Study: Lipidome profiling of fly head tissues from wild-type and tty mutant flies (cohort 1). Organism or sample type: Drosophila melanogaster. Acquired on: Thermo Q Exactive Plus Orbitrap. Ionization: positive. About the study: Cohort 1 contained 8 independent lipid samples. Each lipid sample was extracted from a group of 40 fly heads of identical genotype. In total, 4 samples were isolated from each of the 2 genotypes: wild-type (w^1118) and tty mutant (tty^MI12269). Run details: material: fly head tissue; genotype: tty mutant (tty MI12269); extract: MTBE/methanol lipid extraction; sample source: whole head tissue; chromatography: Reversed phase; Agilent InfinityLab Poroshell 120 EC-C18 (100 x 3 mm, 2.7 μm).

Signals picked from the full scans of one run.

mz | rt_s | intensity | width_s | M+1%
561.544 | 851 | 5.3e4 | 12 | -
754.561 | 852 | 3.0e5 | 8 | -
802.631 | 852 | 2.6e5 | 9 | 45
312.261 | 852 | 2.6e5 | 10 | -
605.535 | 852 | 1.6e5 | 7 | -
524.476 | 852 | 1.4e5 | 12 | -
768.532 | 852 | 1.2e5 | 8 | -
528.499 | 852 | 1.1e5 | 4 | -
648.520 | 852 | 1.0e5 | 11 | -
640.588 | 852 | 9.2e4 | 4 | -
606.554 | 852 | 1.6e5 | 6 | -
605.455 | 852 | 1.3e5 | 5 | -
435.315 | 852 | 5.3e4 | 3 | -
367.393 | 852 | 5.1e4 | 3 | -
654.603 | 853 | 2.2e5 | 5 | 42
314.277 | 853 | 2.2e5 | 15 | -
603.460 | 853 | 1.0e5 | 7 | -
604.539 | 853 | 6.8e4 | 2 | -
815.663 | 853 | 6.2e4 | 7 | -
554.551 | 853 | 6.1e4 | 3 | -
590.484 | 853 | 2.7e5 | 8 | -
669.586 | 853 | 9.6e4 | 8 | -
903.724 | 853 | 7.3e4 | 9 | -
615.545 | 853 | 7.2e4 | 5 | -
486.452 | 853 | 6.7e4 | 4 | -
569.570 | 854 | 4.4e5 | 11 | 22
429.258 | 854 | 1.9e5 | 8 | -
510.525 | 854 | 1.4e5 | 9 | -
642.593 | 854 | 1.2e5 | 11 | -
794.567 | 854 | 1.2e5 | 12 | -
786.528 | 854 | 1.0e5 | 36 | -
483.441 | 854 | 8.9e4 | 5 | -
980.767 | 854 | 7.0e4 | 4 | -
326.254 | 854 | 5.0e4 | 2 | -
407.425 | 854 | 4.6e4 | 3 | -
547.336 | 854 | 4.0e5 | 9 | 54
748.621 | 854 | 4.0e5 | 9 | 40
759.598 | 854 | 3.6e5 | 8 | -
719.578 | 854 | 2.7e5 | 11 | -
315.123 | 854 | 2.5e5 | 70 | -
763.217 | 854 | 1.5e5 | 7 | -
557.399 | 854 | 9.8e4 | 7 | -
662.533 | 854 | 7.3e4 | 11 | -
547.473 | 854 | 6.5e4 | 11 | -
399.251 | 855 | 3.3e5 | 116 | -
365.378 | 855 | 7.6e4 | 9 | -
561.488 | 855 | 5.9e4 | 6 | -
573.529 | 855 | 1.9e5 | 10 | -
590.546 | 855 | 1.3e5 | 7 | -
440.483 | 855 | 1.2e5 | 10 | -
378.324 | 855 | 1.0e5 | 10 | -
666.604 | 855 | 9.6e4 | 4 | -
668.545 | 855 | 7.4e4 | 5 | -
366.264 | 855 | 7.3e4 | 5 | -
544.494 | 855 | 6.8e4 | 3 | -
589.481 | 856 | 4.7e5 | 12 | -
638.573 | 856 | 4.5e5 | 9 | -
643.413 | 856 | 4.2e5 | 10 | 26
622.541 | 856 | 3.9e5 | 12 | -
593.514 | 856 | 3.2e5 | 8 | 38
775.641 | 856 | 1.8e5 | 10 | -
902.721 | 856 | 1.5e5 | 8 | -
582.573 | 856 | 9.8e4 | 10 | -
550.629 | 856 | 9.5e4 | 18 | -
591.488 | 856 | 7.1e4 | 3 | -
337.105 | 856 | 6.1e4 | 3 | -
707.544 | 856 | 5.4e4 | 6 | -
605.516 | 856 | 5.1e4 | 6 | -
668.619 | 856 | 1.4e5 | 9 | -
537.488 | 856 | 1.3e5 | 7 | -
403.233 | 856 | 1.3e5 | 5 | -
694.635 | 856 | 1.2e5 | 8 | -
615.571 | 856 | 1.2e5 | 10 | -
627.529 | 856 | 9.0e4 | 9 | -
436.342 | 856 | 8.3e4 | 51 | -
715.591 | 856 | 8.0e4 | 15 | -
384.296 | 856 | 7.1e4 | 5 | -
579.499 | 856 | 7.0e4 | 9 | -
616.551 | 856 | 5.1e4 | 3 | -
726.287 | 856 | 4.9e4 | 5 | -
377.320 | 857 | 2.8e5 | 10 | -
629.476 | 857 | 1.7e5 | 12 | -
708.614 | 857 | 1.3e5 | 7 | 54
353.269 | 857 | 1.0e5 | 12 | -
631.470 | 857 | 7.9e4 | 12 | -
804.637 | 857 | 6.8e4 | 4 | -
538.539 | 857 | 5.9e4 | 5 | -
652.552 | 858 | 3.0e5 | 10 | 49
694.598 | 858 | 2.1e5 | 11 | 41
779.575 | 858 | 1.7e5 | 12 | -
500.468 | 858 | 5.3e4 | 5 | -
572.525 | 858 | 4.0e5 | 11 | -
586.505 | 858 | 1.7e5 | 13 | 51
562.556 | 858 | 1.6e5 | 10 | 53
666.687 | 858 | 1.5e5 | 12 | -
680.619 | 858 | 1.3e5 | 12 | -
327.289 | 858 | 1.3e5 | 10 | -
768.581 | 858 | 8.5e4 | 9 | -
764.519 | 858 | 8.2e4 | 18 | -
493.409 | 858 | 6.7e4 | 8 | -
640.589 | 858 | 6.5e4 | 5 | -
627.540 | 858 | 4.9e4 | 3 | -
435.456 | 858 | 4.6e4 | 4 | -
600.547 | 859 | 2.5e5 | 11 | 21
819.695 | 859 | 1.9e5 | 10 | -
623.544 | 859 | 1.7e5 | 11 | -
780.635 | 859 | 1.5e5 | 13 | -
843.695 | 859 | 7.6e4 | 9 | -
645.450 | 859 | 6.6e4 | 7 | -
784.512 | 859 | 5.7e4 | 3 | -
774.638 | 859 | 2.6e5 | 10 | -
604.579 | 859 | 1.8e5 | 8 | -
591.547 | 859 | 8.1e4 | 6 | -
653.675 | 859 | 5.8e4 | 3 | -
606.534 | 859 | 5.4e4 | 4 | -
791.563 | 859 | 4.9e4 | 6 | -
616.500 | 860 | 2.3e5 | 11 | 25
581.514 | 860 | 1.4e5 | 9 | -
714.588 | 860 | 1.2e5 | 16 | -
857.710 | 860 | 1.2e5 | 11 | -
610.625 | 860 | 6.2e4 | 8 | -
534.887 | 860 | 5.2e4 | 6 | -
383.204 | 860 | 4.1e5 | 61 | -
337.274 | 860 | 3.5e5 | 12 | 26
778.572 | 860 | 3.3e5 | 11 | -
798.600 | 860 | 1.6e5 | 12 | -
828.650 | 860 | 1.2e5 | 9 | -
425.363 | 860 | 1.1e5 | 62 | -
820.699 | 860 | 1.0e5 | 12 | -
667.691 | 860 | 8.7e4 | 10 | -
337.105 | 860 | 8.2e4 | 5 | -
681.622 | 860 | 8.1e4 | 9 | -
630.479 | 860 | 7.8e4 | 9 | -
591.572 | 861 | 3.0e5 | 11 | -
833.712 | 861 | 2.1e5 | 11 | -
563.504 | 861 | 2.0e5 | 11 | 51
639.565 | 861 | 9.8e4 | 9 | -
591.539 | 861 | 9.3e4 | 8 | -
427.378 | 861 | 8.8e4 | 20 | -
445.481 | 861 | 8.2e4 | 11 | -
400.254 | 861 | 7.5e4 | 16 | -
352.306 | 861 | 7.2e4 | 13 | -
654.547 | 861 | 5.8e4 | 6 | -
306.264 | 861 | 5.8e4 | 7 | -
630.409 | 861 | 1.4e5 | 10 | -
603.497 | 861 | 1.3e5 | 13 | 41
571.550 | 861 | 7.0e4 | 6 | -
664.515 | 861 | 6.4e4 | 4 | -
627.576 | 861 | 6.4e4 | 8 | -
433.331 | 861 | 5.8e4 | 4 | -
858.667 | 861 | 5.5e4 | 5 | -
493.498 | 861 | 5.4e4 | 7 | -
539.504 | 861 | 5.2e4 | 4 | -
641.512 | 862 | 3.2e5 | 10 | 49
739.508 | 862 | 8.3e4 | 15 | -
799.605 | 862 | 7.4e4 | 15 | -
533.530 | 862 | 4.9e4 | 5 | -
745.621 | 862 | 4.5e5 | 11 | -
672.520 | 862 | 4.3e5 | 10 | 52
755.576 | 862 | 3.4e5 | 12 | -
444.478 | 862 | 2.0e5 | 11 | -
652.672 | 862 | 1.3e5 | 12 | -
421.440 | 862 | 9.5e4 | 5 | -
346.333 | 862 | 9.5e4 | 10 | -
706.635 | 862 | 9.4e4 | 10 | -
655.491 | 862 | 9.3e4 | 10 | 61
588.559 | 862 | 9.0e4 | 6 | -
590.536 | 862 | 7.1e4 | 8 | -
781.639 | 862 | 6.8e4 | 12 | -
393.298 | 862 | 6.4e4 | 13 | -
392.288 | 863 | 3.5e5 | 78 | -
664.588 | 863 | 2.5e5 | 9 | 45
575.560 | 863 | 2.3e5 | 11 | -
570.547 | 863 | 1.5e5 | 10 | -
631.413 | 863 | 1.0e5 | 11 | -
384.207 | 863 | 9.3e4 | 26 | -
705.527 | 863 | 7.8e4 | 8 | -
591.557 | 863 | 7.4e4 | 10 | -
589.521 | 863 | 6.3e4 | 5 | -
451.451 | 863 | 5.1e4 | 4 | -
372.319 | 863 | 2.8e5 | 65 | -
724.609 | 863 | 1.8e5 | 7 | 51
678.567 | 863 | 1.5e5 | 11 | 65
742.620 | 863 | 1.4e5 | 23 | 60
806.651 | 863 | 1.1e5 | 8 | -
698.594 | 863 | 1.0e5 | 20 | -
592.576 | 863 | 9.9e4 | 11 | -
990.789 | 863 | 7.4e4 | 7 | 84
641.555 | 863 | 5.8e4 | 5 | -
316.126 | 863 | 5.6e4 | 8 | -
564.989 | 863 | 4.6e4 | 3 | -
720.591 | 864 | 1.7e5 | 11 | -
792.638 | 864 | 1.2e5 | 13 | -
670.562 | 864 | 7.5e4 | 11 | -
819.658 | 864 | 6.0e4 | 5 | -
816.648 | 864 | 4.7e5 | 12 | 56
617.587 | 864 | 1.2e5 | 12 | 51
619.530 | 864 | 1.2e5 | 10 | -
801.656 | 864 | 9.3e4 | 13 | -
602.525 | 864 | 8.7e4 | 17 | -
